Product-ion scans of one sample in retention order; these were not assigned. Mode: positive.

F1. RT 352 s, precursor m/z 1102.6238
183.149	40
199.109	43
227.102	141
229.154	46
230.115	83
245.117	75
337.223	177
342.183	58
344.182	650
345.184	85
358.202	68
365.217	237
366.221	74
455.272	51
472.242	43
583.327	167
584.328	68
594.325	250
595.325	85
609.343	62
638.354	48
719.336	89
720.342	39
839.426	57
926.494	282
927.501	144
990.543	72
991.052	39
1032.615	55
1033.608	38
1055.558	43
1056.546	46
1083.549	999
1084.547	860
1085.554	325
1086.546	95

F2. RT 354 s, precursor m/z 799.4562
86.097	80
116.072	94
136.077	109
183.146	187
197.128	108
199.108	113
211.143	283
215.141	90
217.133	111
227.103	279
229.119	166
229.155	424
230.111	130
245.112	303
263.138	495
308.199	77
310.213	202
326.203	81
342.180	123
344.182	559
360.191	999
361.192	178
362.202	85
365.216	81
381.289	85
391.234	111
409.246	96
409.280	113
455.263	133
473.276	84
474.285	86
555.338	122
572.334	116
583.322	245
584.333	156
638.347	185

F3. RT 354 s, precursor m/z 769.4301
120.082	182
169.133	229
183.148	287
195.117	179
197.130	132
199.107	191
211.145	262
212.105	130
215.141	178
227.099	724
228.138	336
229.122	203
229.155	999
230.115	336
244.126	242
245.113	990
246.119	201
296.194	223
327.179	166
341.190	135
342.184	478
344.185	536
345.187	183
355.163	146
397.245	125
426.243	133
427.268	155
455.264	239
486.257	154
527.300	143
555.327	282
583.328	580
584.326	364
585.317	138
682.387	135
769.426	134

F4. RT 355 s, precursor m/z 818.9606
155.083	118
169.131	55
183.151	117
199.107	108
211.145	185
217.135	67
227.103	499
228.108	67
229.117	165
229.155	321
230.117	58
244.134	72
245.129	109
247.128	102
263.139	88
274.155	61
302.152	93
310.211	152
326.169	67
342.183	141
344.181	999
345.185	142
373.225	60
409.282	129
427.268	88
454.228	64
455.268	199
472.295	90
555.327	64
583.326	329
584.330	106
611.351	63
682.386	68
682.433	118
710.423	320
711.423	143

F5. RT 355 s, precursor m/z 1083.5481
183.145	33
229.156	101
230.114	26
244.131	31
245.115	93
263.143	26
337.229	103
342.182	48
344.179	139
345.183	42
365.218	107
440.254	26
475.219	46
577.300	52
581.338	35
583.323	88
585.336	27
609.339	91
610.342	54
638.349	58
676.354	34
677.373	34
719.338	83
720.352	35
821.438	28
827.434	40
839.424	82
840.428	37
848.453	27
926.500	98
927.502	42
1032.604	35
1055.551	95
1056.560	77
1065.551	30
1083.549	999

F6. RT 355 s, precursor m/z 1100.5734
199.107	24
227.100	55
229.116	23
229.155	59
230.113	25
245.113	73
312.157	31
337.225	58
342.179	31
344.182	240
345.190	39
360.193	26
365.217	76
455.266	28
472.238	39
577.297	36
583.324	92
584.335	28
609.345	79
610.342	43
638.347	46
719.341	51
772.402	27
827.421	26
839.423	53
840.439	26
926.495	56
927.490	41
1032.618	24
1055.552	56
1056.564	27
1066.549	21
1083.545	999
1084.551	551
1085.554	163
1086.575	37

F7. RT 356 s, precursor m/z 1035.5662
183.149	52
211.143	52
215.142	51
229.155	162
230.115	59
245.113	999
246.118	160
296.198	64
308.162	91
308.198	62
344.180	216
360.190	52
373.167	51
395.267	59
409.242	132
440.248	52
455.276	129
472.292	63
519.286	51
537.308	100
555.328	85
583.326	458
584.334	145
620.336	62
638.352	160
639.359	105
827.432	275
828.429	181
829.442	85
834.471	62
848.451	119
849.460	63
926.502	90
927.494	72
1032.611	201
1033.615	138

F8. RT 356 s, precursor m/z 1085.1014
199.107	79
227.103	225
229.154	64
245.115	105
308.196	68
312.155	83
337.223	147
342.182	106
344.181	999
345.185	163
365.217	139
391.233	59
409.244	91
454.235	55
455.263	116
472.242	92
475.221	56
537.302	78
538.307	57
577.299	92
583.324	302
584.328	119
609.338	151
610.351	58
638.351	230
639.355	80
719.342	82
839.422	61
848.447	85
849.455	59
926.494	385
927.495	197
1032.602	247
1033.606	140
1055.558	55
1083.546	843

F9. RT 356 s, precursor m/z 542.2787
120.079	161
127.085	137
130.068	126
136.075	494
137.079	144
155.082	341
183.150	721
184.156	81
211.145	88
213.086	999
214.086	125
215.135	108
217.133	258
218.138	125
226.116	87
229.155	281
245.129	276
252.130	134
261.124	248
263.132	82
266.129	137
280.140	154
284.157	166
312.156	429
337.223	691
338.225	121
342.186	107
365.224	134
367.160	307
399.206	178
408.198	109
409.202	150
447.230	123
448.231	156
466.237	127
475.225	297

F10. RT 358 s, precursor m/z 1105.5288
148.061	10
229.119	14
229.155	29
245.115	32
337.223	17
344.181	49
345.185	15
365.217	11
366.212	24
383.237	21
391.229	9
399.204	11
409.245	10
440.241	9
455.262	14
473.285	19
527.294	15
582.357	11
583.320	24
584.322	12
609.335	14
610.342	14
638.352	16
822.425	12
841.429	10
926.481	14
927.514	15
990.536	14
1032.602	9
1066.557	10
1083.560	14
1084.548	105
1085.552	100
1086.559	30
1095.112	10
1105.531	999

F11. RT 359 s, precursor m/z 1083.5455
199.108	80
212.146	60
213.090	85
217.131	92
229.150	136
245.117	99
298.178	63
312.152	109
326.170	99
337.226	169
342.186	82
344.184	626
365.222	147
366.224	92
401.180	69
455.269	194
475.223	105
493.258	64
583.331	221
592.342	63
609.340	157
610.355	67
638.350	81
648.313	79
649.328	118
703.398	67
719.336	131
821.415	89
822.426	63
839.414	142
926.487	138
927.495	99
1032.607	77
1055.550	72
1056.567	76
1083.544	999

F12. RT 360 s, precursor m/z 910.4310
116.061	32
120.081	32
183.149	42
210.084	26
211.143	66
215.136	52
229.109	28
229.162	61
230.116	35
230.153	55
231.112	29
244.126	36
244.179	28
245.115	27
252.135	27
270.137	26
274.272	40
308.131	27
359.157	30
365.214	31
384.233	60
429.242	27
455.214	28
472.206	29
513.288	35
537.297	26
574.295	28
578.660	27
579.272	71
583.324	64
588.290	29
794.379	32
797.348	80
798.349	65
866.458	30
910.431	999

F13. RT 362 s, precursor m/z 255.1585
86.087	26
97.065	27
124.130	26
128.060	35
129.066	29
143.048	59
151.143	26
153.075	29
154.066	63
155.058	124
155.084	67
166.066	41
167.066	36
168.093	26
169.056	42
171.042	451
171.078	57
172.047	99
172.089	31
181.058	82
182.059	999
182.095	38
183.045	144
183.067	343
184.076	38
195.109	34
199.075	304
205.059	29
209.045	29
212.240	135
213.242	46
214.044	30
225.042	41
228.067	75
235.998	28
237.015	39

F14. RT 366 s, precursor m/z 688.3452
116.070	88
183.149	558
184.154	71
211.144	589
212.146	69
229.156	120
250.062	164
268.073	211
269.076	39
279.090	28
326.210	180
327.207	39
335.151	999
336.152	224
337.158	49
363.146	706
364.150	184
460.198	142
461.198	53
573.282	32

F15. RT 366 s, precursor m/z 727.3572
116.070	45
183.149	317
184.154	56
211.143	589
212.147	41
229.153	83
279.087	20
289.072	53
307.082	41
326.207	251
327.212	56
374.162	999
375.167	195
376.167	27
402.156	399
403.161	110
404.158	22
499.215	69
500.210	29
612.296	42

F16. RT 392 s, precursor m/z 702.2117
147.066	56
149.044	64
167.054	51
207.033	108
223.064	448
224.064	86
225.046	148
266.999	180
268.002	43
269.000	49
281.052	279
282.051	66
283.046	45
285.011	275
286.008	55
297.082	64
299.062	348
300.066	110
301.061	41
341.019	271
342.018	73
343.014	46
355.070	999
356.072	279
357.070	146
358.069	35
359.029	282
360.027	66
361.026	38
371.103	191
372.104	64
429.089	256
430.091	83
431.086	69
445.123	47
446.119	35

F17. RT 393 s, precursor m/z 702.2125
147.067	59
149.043	90
167.053	113
168.054	34
207.033	63
223.064	574
224.064	78
225.041	221
227.130	33
267.001	230
281.052	248
282.054	98
283.049	62
285.010	231
286.006	45
287.016	33
297.083	81
299.061	331
300.063	85
301.063	32
341.019	311
342.023	113
343.017	31
355.070	999
356.072	343
357.071	180
359.029	300
360.027	58
361.028	81
371.103	180
372.100	73
373.092	56
429.087	315
430.092	76
431.090	49
445.120	71

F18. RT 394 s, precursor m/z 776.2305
149.044	60
167.054	69
207.032	46
223.062	267
224.065	59
225.042	144
267.000	117
268.001	50
281.050	290
282.051	94
283.049	37
285.010	142
286.016	40
297.077	71
298.083	33
299.061	301
300.059	67
341.023	221
342.022	57
343.023	38
355.069	999
356.070	377
357.070	192
358.068	61
359.028	252
360.028	73
361.029	45
371.103	291
372.100	60
373.096	60
415.040	50
429.089	219
430.089	122
431.081	37
445.125	68
503.108	48

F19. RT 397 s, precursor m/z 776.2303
167.052	75
168.055	42
221.082	53
223.064	223
224.064	62
225.044	142
239.093	38
266.999	122
267.999	35
268.992	40
281.052	185
282.048	92
285.010	180
286.008	64
297.078	76
299.064	392
300.065	87
341.015	256
342.019	47
343.023	61
355.071	999
356.065	214
357.069	88
359.031	274
360.029	119
362.028	39
371.101	310
372.102	98
373.100	67
415.043	40
429.094	169
430.088	93
431.086	139
445.113	83
447.109	99
503.104	46

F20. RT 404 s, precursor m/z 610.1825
115.077	71
140.067	85
147.063	82
149.042	141
150.046	80
167.052	254
173.104	93
221.087	270
222.088	153
239.094	529
240.090	107
267.000	449
281.051	328
282.280	219
284.032	75
285.008	424
286.004	72
299.061	424
300.066	128
310.298	135
323.307	89
326.960	102
328.960	91
341.026	69
344.987	98
345.975	74
346.013	80
355.072	999
356.066	310
357.065	283
400.992	210
415.050	77
418.996	135
444.400	72
445.386	80
521.361	72

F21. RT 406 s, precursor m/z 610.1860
99.079	65
147.065	202
149.043	222
151.046	65
177.111	58
207.036	95
221.085	170
222.085	76
223.070	71
239.094	214
240.098	67
263.089	61
266.995	281
268.010	102
281.052	273
282.285	119
283.270	86
285.009	480
287.010	96
299.059	364
309.329	59
310.316	74
327.969	65
355.070	999
356.070	449
357.069	167
359.053	72
400.979	117
401.976	100
415.031	129
416.039	57
419.003	161
420.028	59
471.370	64
565.554	59
591.580	75

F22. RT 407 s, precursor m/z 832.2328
147.062	56
150.039	51
167.056	167
168.054	44
207.037	48
221.084	157
223.080	47
225.043	153
239.097	365
240.098	53
241.083	46
267.000	78
281.050	243
283.051	59
285.011	83
299.056	308
300.064	59
301.061	79
314.108	58
341.016	76
342.011	42
344.977	63
355.070	999
355.113	58
356.070	295
357.068	126
359.030	225
360.028	56
415.027	70
416.045	46
420.991	45
429.090	100
503.111	98
504.089	50
505.107	63
577.117	46

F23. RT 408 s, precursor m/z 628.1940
149.045	89
167.055	50
207.031	100
208.035	32
223.063	542
224.064	104
225.044	225
226.042	31
227.039	28
266.998	252
267.998	81
268.988	30
281.051	282
282.052	86
283.049	32
285.010	294
286.011	72
287.010	46
297.084	55
299.061	364
300.064	94
301.059	59
341.018	182
342.023	67
343.014	26
355.069	999
356.070	330
357.068	203
358.065	30
359.027	153
360.028	48
371.101	186
372.101	87
373.086	39
429.087	86
430.089	28

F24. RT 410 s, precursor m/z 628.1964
101.060	52
132.114	43
147.064	41
149.044	141
167.057	112
207.029	196
211.145	45
223.065	629
224.065	193
225.045	344
226.049	80
263.095	43
267.001	408
268.001	77
268.998	46
281.052	385
282.055	101
283.038	47
285.011	320
286.014	102
287.003	70
297.075	66
299.063	454
300.065	122
302.062	54
341.015	291
342.025	59
355.073	999
356.075	352
357.066	221
359.029	110
371.107	204
372.104	63
429.085	63
430.089	45
567.261	41

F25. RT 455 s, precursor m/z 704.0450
80.950	56
223.110	52
290.203	53
389.863	77
391.134	54
456.202	51
464.800	54
499.993	56
518.857	51
551.287	66
602.020	114
622.042	67
644.009	999
645.012	329
645.998	54
664.259	56

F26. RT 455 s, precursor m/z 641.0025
305.818	302
334.825	330
344.869	269
406.877	262
433.044	269
461.074	279
582.019	673
602.030	999
625.348	279

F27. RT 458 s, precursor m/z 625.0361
393.970	32
413.976	22
455.989	28
475.993	25
477.989	38
540.006	124
541.009	32
558.016	40
622.029	999
623.031	324

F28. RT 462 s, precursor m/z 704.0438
84.081	68
306.911	61
312.856	67
319.870	58
394.035	60
410.238	53
454.746	68
529.859	58
571.842	54
587.390	64
602.024	58
644.010	999
645.006	124
685.982	82

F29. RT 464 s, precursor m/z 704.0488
166.998	49
184.989	46
186.128	48
540.816	45
544.027	61
549.000	54
644.009	999
645.015	171
646.007	50

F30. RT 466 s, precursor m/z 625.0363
393.973	31
455.988	26
475.998	28
477.990	46
540.006	135
541.013	35
558.018	46
622.029	999
623.032	301

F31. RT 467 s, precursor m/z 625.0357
393.973	37
455.990	29
475.995	35
477.987	49
540.006	137
541.009	24
558.017	50
622.030	999
623.032	307

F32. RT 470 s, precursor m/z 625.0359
393.971	33
415.974	20
475.997	25
477.990	46
540.008	115
541.010	36
558.018	41
622.029	999
623.032	327

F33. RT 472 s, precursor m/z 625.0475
331.953	21
393.971	26
455.985	27
475.996	30
477.989	51
540.008	120
541.012	28
558.019	46
622.029	999
623.033	329

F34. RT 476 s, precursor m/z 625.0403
393.970	23
413.979	21
455.989	27
475.995	35
477.989	63
540.006	136
541.008	34
558.018	51
622.029	999
623.032	321

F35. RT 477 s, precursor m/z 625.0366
393.971	33
413.979	23
455.987	29
475.994	35
477.991	59
540.008	127
541.011	31
558.021	51
622.029	999
623.032	320

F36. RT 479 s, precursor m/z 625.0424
331.954	24
393.970	34
455.989	25
475.994	30
477.992	55
540.006	122
541.010	31
558.016	46
622.029	999
623.032	328

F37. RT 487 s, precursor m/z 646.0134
293.902	60
299.992	67
393.937	66
409.962	57
488.871	61
502.014	80
644.006	999
646.014	105

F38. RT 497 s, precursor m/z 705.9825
115.037	40
336.997	46
382.901	34
400.792	32
443.893	33
448.826	43
602.020	68
622.025	52
644.011	999
645.015	224
646.033	42
657.984	35
686.968	34
705.973	110

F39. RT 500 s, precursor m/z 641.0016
281.961	244
421.074	238
504.795	286
602.024	999

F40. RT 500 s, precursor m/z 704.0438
82.944	48
122.978	43
170.066	49
243.058	43
452.842	52
495.296	42
536.985	49
602.038	56
622.030	62
624.013	40
644.013	999
645.019	207
645.996	70
659.956	39
695.946	40

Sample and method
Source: Staphylococcus aureus
Acquired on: impact
Study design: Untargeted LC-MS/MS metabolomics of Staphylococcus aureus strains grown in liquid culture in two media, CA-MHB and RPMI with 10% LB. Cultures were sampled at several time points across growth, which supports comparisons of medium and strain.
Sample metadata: strain: TCH1516; medium: CA-MHB; method: positive polarity, MS2; time: 0.5 h
Dataset: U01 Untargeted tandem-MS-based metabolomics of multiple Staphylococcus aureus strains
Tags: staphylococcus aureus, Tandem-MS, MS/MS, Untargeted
